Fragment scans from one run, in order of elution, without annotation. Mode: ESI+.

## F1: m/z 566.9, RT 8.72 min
strong (>30%): 227.0 362.9 430.9
medium (5-30%): 134.9 138.5 140.6 159.0 192.5 198.7 229.1 229.5 230.0 234.7 245.6 269.1 293.8 294.9 295.9 298.9 313.3 342.9 356.7 362.1 363.9 380.9 435.2 440.1 498.9 499.9 502.9 532.2 553.4 564.3 564.5 565.3 566.9

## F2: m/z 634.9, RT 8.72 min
strong (>30%): 227.0 362.9 430.9
medium (5-30%): 103.5 110.5 158.9 187.0 201.1 208.0 217.1 238.4 241.5 263.1 275.1 281.2 293.1 294.9 295.0 300.1 360.7 364.9 430.1 498.9 525.3 566.9 571.4 598.9 601.4 609.4 616.9 631.4 632.5 632.6 633.1 634.5 634.9

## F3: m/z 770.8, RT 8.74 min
strong (>30%): 152.9 159.0 226.9 229.0 301.2 362.9 430.9 505.3 506.3 566.9 634.9 767.7
medium (5-30%): 226.4 294.9 317.2 329.8 335.2 362.7 431.9 473.5 498.9 507.3 567.0 568.9 604.9 616.7 702.9 703.9 705.6 710.6 718.3 720.8 751.5 767.7 768.4 768.7

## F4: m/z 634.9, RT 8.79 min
strong (>30%): 159.0 227.0 362.9 430.9 634.5
medium (5-30%): 118.1 127.1 144.8 146.3 226.7 231.1 247.1 271.0 294.9 305.1 348.5 358.9 364.3 431.9 432.9 462.1 498.9 499.9 523.4 527.5 565.3 566.8 566.9 570.9 618.6 631.5 632.5 632.6 633.2 634.6 635.2

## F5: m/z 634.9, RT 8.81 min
strong (>30%): 159.0 227.0 230.9 250.3 362.9 430.9 489.3 498.9 498.9 631.5
medium (5-30%): 139.0 140.8 228.5 294.9 322.2 323.3 343.9 364.8 364.9 379.2 447.3 452.0 525.8 530.5 566.9 568.9 594.5 617.5 631.4 632.0 632.5 634.5 634.5 634.5 634.9

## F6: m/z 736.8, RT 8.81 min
strong (>30%): 159.0 160.0 227.0 228.0 235.1 270.9 295.0 349.2 362.9 397.9 430.9 498.9 512.4 566.8 566.9 632.4 634.9 670.1 699.5 702.8 702.9 725.1 733.6 734.4 734.6 736.5
medium (5-30%): 210.1 297.0 383.4 389.1 400.2 400.9 465.2 694.9 733.6 737.2

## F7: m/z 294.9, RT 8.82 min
strong (>30%): 159.0 182.9 227.0 229.0 271.9 295.2
medium (5-30%): 107.9 159.8 161.3 228.3 229.0 229.8 292.2 293.1

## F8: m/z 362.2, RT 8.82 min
strong (>30%): 123.7 159.0 160.1 175.5 226.9 227.0 235.1 347.2 360.3 362.2
medium (5-30%): 158.4 215.6 226.0 231.0

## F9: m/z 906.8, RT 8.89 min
strong (>30%): 159.0 227.0 228.0 702.9 770.9
medium (5-30%): 121.2 138.0 168.0 188.5 277.1 284.9 289.4 294.9 295.0 349.3 410.8 413.3 430.9 431.9 441.3 474.9 499.9 507.1 560.2 566.9 567.9 625.8 634.9 669.5 714.8 734.8 838.8 839.8 851.6 861.3 904.6

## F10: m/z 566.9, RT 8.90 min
strong (>30%): 159.0 227.0 294.9 362.9 430.9
medium (5-30%): 159.8 168.2 194.1 225.8 225.8 226.6 227.5 228.0 228.4 240.9 258.9 264.3 350.8 363.9 423.9 428.6 429.3 429.7 431.8 443.9 452.5 488.8 498.9 498.9 534.3 563.5 563.5 564.5 564.5 565.1 565.3

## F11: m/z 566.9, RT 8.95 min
strong (>30%): 227.0 294.9 362.9 363.9 430.9 566.9
medium (5-30%): 78.5 79.6 109.0 159.0 172.4 176.4 198.6 201.2 203.6 259.0 259.7 275.1 284.7 292.2 295.9 296.9 301.0 310.3 336.9 362.2 363.4 364.9 397.2 431.9 432.9 442.9 453.9 547.5 564.5 565.4

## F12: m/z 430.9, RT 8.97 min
strong (>30%): 227.0
medium (5-30%): 82.3 91.1 124.2 159.0 174.5 176.6 206.3 208.6 226.5 228.0 229.0 229.5 242.6 252.9 278.8 294.9 331.2 357.2 362.9 396.0 428.3 428.3 429.3 431.3

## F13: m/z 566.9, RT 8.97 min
strong (>30%): 227.0 294.9 362.9 430.9
medium (5-30%): 97.0 117.0 133.1 156.0 159.0 161.3 224.7 228.0 263.1 285.0 288.2 293.9 317.1 320.9 363.0 363.1 363.9 400.3 431.0 441.3 498.9 499.9 500.9 543.0 547.1 563.4 564.3 564.4 564.5 566.9 567.0 567.3

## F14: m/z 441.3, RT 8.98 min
strong (>30%): 186.1 441.3
medium (5-30%): 164.9 224.4 226.9 229.5 261.5 273.3 309.9 319.2 353.3 371.2 386.1 439.3 439.7 439.8 441.2 441.4 441.4
weak (<5%): 384.7

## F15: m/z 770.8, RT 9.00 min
strong (>30%): 159.0 227.0 362.9 430.9 498.9 567.9 750.8
medium (5-30%): 141.2 205.0 213.1 228.0 245.0 250.2 352.8 364.9 369.0 409.2 431.9 431.9 459.3 499.3 500.9 510.3 521.1 566.9 634.9 635.9 702.9 704.6 729.5 735.0 749.8 767.5 767.7 768.6 770.6

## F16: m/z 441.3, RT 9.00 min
strong (>30%): 123.5 395.1 441.3
medium (5-30%): 284.7 400.9 407.7 439.2 441.2 441.4
weak (<5%): 227.7

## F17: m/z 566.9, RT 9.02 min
strong (>30%): 159.0 227.0 362.9 430.9 498.9
medium (5-30%): 89.1 120.8 159.5 184.1 190.0 228.0 285.8 294.9 294.9 319.1 319.7 321.1 352.2 363.0 366.2 424.1 428.9 431.0 431.9 432.9 435.2 447.3 450.3 498.3 506.8 521.9 525.3 563.5 564.5 564.7 564.9

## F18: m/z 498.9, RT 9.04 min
strong (>30%): 227.0
medium (5-30%): 80.1 91.0 109.6 133.8 159.0 200.4 213.9 228.0 229.0 294.9 296.9 299.2 309.9 362.9 363.9 365.0 384.2 388.8 389.3 430.9 443.8 495.5 496.8 497.4
weak (<5%): 226.2 432.2 441.3 463.4 498.9

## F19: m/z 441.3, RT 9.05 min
strong (>30%): 441.3
medium (5-30%): 98.3 193.1 197.7 227.0 289.7 306.0 306.9 307.1 312.7 315.1 372.2 397.1 438.5 439.2 439.3 439.3 441.4

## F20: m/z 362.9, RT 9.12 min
strong (>30%): 159.0 227.0
medium (5-30%): 97.9 99.7 140.6 146.0 153.1 176.5 229.0 238.1 294.9 342.8 349.4 360.2 361.2 363.2
weak (<5%): 228.0 237.7

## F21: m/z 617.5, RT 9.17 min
strong (>30%): 201.0 310.3 482.1 615.4 615.5 615.5 615.7 615.9 617.4 617.5
medium (5-30%): 180.2 227.0 244.9 344.9 362.9 410.2 422.9 460.0 464.7 473.2 549.2 564.7 578.8 602.6 614.3 614.5 615.1 617.1
weak (<5%): 494.1

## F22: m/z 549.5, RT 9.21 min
strong (>30%): 549.5
medium (5-30%): 122.0 133.9 135.0 231.9 269.0 277.2 277.2 295.2 296.3 298.3 341.2 390.3 406.3 451.9 453.2 481.2 502.4 522.6 525.7 528.4 528.5 534.4 547.4 547.5 547.5 547.5 549.2 549.3 549.3 549.3 549.4
weak (<5%): 528.5

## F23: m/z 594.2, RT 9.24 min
strong (>30%): 77.0 113.8 120.4 134.0 149.5 159.0 184.9 199.1 200.1 201.1 201.8 202.1 207.1 217.1 219.9 251.2 251.9 267.1 284.3 312.3 340.4 362.9 363.0 431.0 455.3 456.8 473.2 473.3 524.8 591.4 592.4 592.5 593.9 594.2 594.4 594.5

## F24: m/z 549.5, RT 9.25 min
strong (>30%): 549.5
medium (5-30%): 88.6 90.3 91.0 156.0 158.1 180.0 189.0 200.9 208.2 223.2 227.0 240.8 277.2 278.2 295.2 295.3 296.3 309.3 345.2 377.2 388.8 414.5 424.9 477.9 499.4 501.2 522.3 543.2 543.9 546.5 547.3 547.4 547.5 549.3 549.4

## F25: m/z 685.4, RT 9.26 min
strong (>30%): 234.1 311.3 351.1 353.6 430.9 615.5 682.0 685.4
medium (5-30%): 255.1 271.0 277.6 294.9 373.3 455.9 474.3 481.9 498.9 546.0 553.4 588.0 600.9 614.8 615.5 617.5 619.4 619.5 646.5 675.4 681.6 682.6 682.9 683.4 683.5 683.5 685.2 685.5

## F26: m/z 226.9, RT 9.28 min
strong (>30%): 143.9 159.0
medium (5-30%): 91.0 96.3 105.2 128.4 144.0 169.1 185.1 187.1 209.2 212.9 225.1 225.2 227.0

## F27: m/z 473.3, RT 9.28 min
strong (>30%): 473.3
medium (5-30%): 75.3 94.5 96.9 113.5 120.3 135.0 136.9 149.0 150.0 154.0 159.0 160.0 162.0 168.5 199.1 200.0 200.1 202.1 207.2 216.0 225.1 227.0 265.1 267.1 269.0 269.1 269.1 270.0 281.1 433.3 447.0 471.3 471.4 473.4 473.4

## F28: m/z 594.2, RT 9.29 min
strong (>30%): 200.1 337.2 473.3 591.4 591.5 594.2
medium (5-30%): 110.9 129.8 149.0 150.0 193.3 202.1 227.0 251.9 269.1 311.3 320.9 322.9 335.2 361.2 362.9 366.9 373.4 377.3 456.2 475.3 476.3 499.7 528.9 554.4 588.7 590.5 591.3 592.4 594.3 594.5

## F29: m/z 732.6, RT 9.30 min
strong (>30%): 159.0 160.0 227.0 362.9 365.4 689.6 730.6 730.8 732.6
medium (5-30%): 75.6 163.9 200.2 227.2 312.3 381.0 388.8 428.4 430.9 461.9 477.4 487.8 502.4 566.9 579.0 634.8 662.6 663.6 687.4 688.4 697.7 729.5 729.5 730.5 730.7 731.0 732.8

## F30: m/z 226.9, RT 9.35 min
strong (>30%): 159.0
medium (5-30%): 91.0 101.8 127.0 157.9 159.4 160.1 160.9 164.0 173.1 192.1 225.1 227.1
weak (<5%): 159.8

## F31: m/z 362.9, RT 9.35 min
strong (>30%): 159.0 227.0
medium (5-30%): 91.0 170.8 226.9 227.0 229.0 265.6 298.2 360.2 360.3 361.1 361.2 361.3 362.7 362.7 363.2
weak (<5%): 361.3

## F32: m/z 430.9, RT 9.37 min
strong (>30%): 227.0
medium (5-30%): 125.6 150.4 159.0 175.8 197.5 226.9 228.0 294.9 296.0 311.9 362.9 429.3 430.9 431.2
weak (<5%): 97.1 118.2 126.9 146.1 157.6 227.9 228.6 303.3 331.9 336.6 336.8 428.3

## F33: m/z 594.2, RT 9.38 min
strong (>30%): 136.0 227.0 471.2 473.3 525.3 591.4 591.5 592.5 594.2
medium (5-30%): 124.9 159.0 169.1 200.0 200.1 201.1 202.1 225.3 233.1 267.1 270.9 312.3 314.2 320.9 388.0 395.1 427.3 453.2 456.9 457.9 475.3 498.4 546.1 557.9 590.9 594.4 594.5

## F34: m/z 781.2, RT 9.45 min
strong (>30%): 226.9 622.5 781.2
medium (5-30%): 121.0 159.0 165.1 178.9 216.9 271.1 295.0 332.3 362.9 398.3 429.1 436.0 505.9 556.5 570.9 574.8 605.4 647.6 684.3 694.8 697.4 700.4 702.7 702.9 740.5 744.9 755.2 756.5 766.9 779.5 779.6 780.8 781.5

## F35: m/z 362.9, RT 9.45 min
strong (>30%): 159.0 227.0
medium (5-30%): 103.8 153.5 158.8 164.6 252.9 309.0 360.2 362.7 363.2
weak (<5%): 97.2 168.9 226.7

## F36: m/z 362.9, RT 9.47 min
strong (>30%): 159.0 227.0
medium (5-30%): 87.3 95.3 122.1 153.2 157.4 158.1 158.6 158.9 198.9 228.0 281.8 319.7 342.7 361.3 363.3
weak (<5%): 363.2

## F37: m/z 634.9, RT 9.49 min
strong (>30%): 159.0 227.0 362.9 430.9
medium (5-30%): 91.0 94.1 97.4 101.8 140.9 160.9 165.1 209.1 329.3 352.3 363.9 431.9 434.9 449.9 477.2 498.9 499.9 523.3 565.3 566.9 568.5 569.3 570.4 608.8 609.7 611.1 631.4 632.5 633.2 633.3 634.6 634.7

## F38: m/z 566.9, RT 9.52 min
strong (>30%): 227.0 362.9 430.9
medium (5-30%): 91.0 91.1 159.0 159.1 162.9 221.7 226.8 227.2 228.0 229.2 239.9 255.2 281.9 294.9 295.7 339.6 361.5 363.9 364.9 365.0 366.3 422.0 431.9 432.9 433.9 498.9 498.9 519.3 563.5 564.5 565.3 566.9
weak (<5%): 509.7

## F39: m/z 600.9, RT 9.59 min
strong (>30%): 226.9 257.9 319.2 362.9 379.2 430.9 465.2 468.9 489.8 498.9 531.2 531.8 566.9 597.3 597.5 597.9 599.4 600.5
medium (5-30%): 136.1 313.3 362.4 399.3 429.2 432.9 569.4 571.7 581.5 592.3 598.5

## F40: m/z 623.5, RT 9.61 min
strong (>30%): 488.9 623.3 623.4 623.5
medium (5-30%): 87.7 159.0 184.9 210.1 271.0 272.0 286.4 294.9 311.3 340.2 340.4 347.3 352.9 354.9 358.4 422.2 430.9 460.0 480.9 498.9 551.9 566.9 599.0 608.9 615.5 620.4 620.5 621.4 621.4 621.5 621.6 621.6

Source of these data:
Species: Homo sapiens
MS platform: maXis
Preparation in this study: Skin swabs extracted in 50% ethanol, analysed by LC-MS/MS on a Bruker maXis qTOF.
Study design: Skin swab samples were collected from 17 facial spots of one volunteer every day for 10 days to map the skin surface chemistry over time. Beauty products used by the subject were also analysed to relate skin molecules to product exposure.
Time: day 1
Material: facial skin swab
Project: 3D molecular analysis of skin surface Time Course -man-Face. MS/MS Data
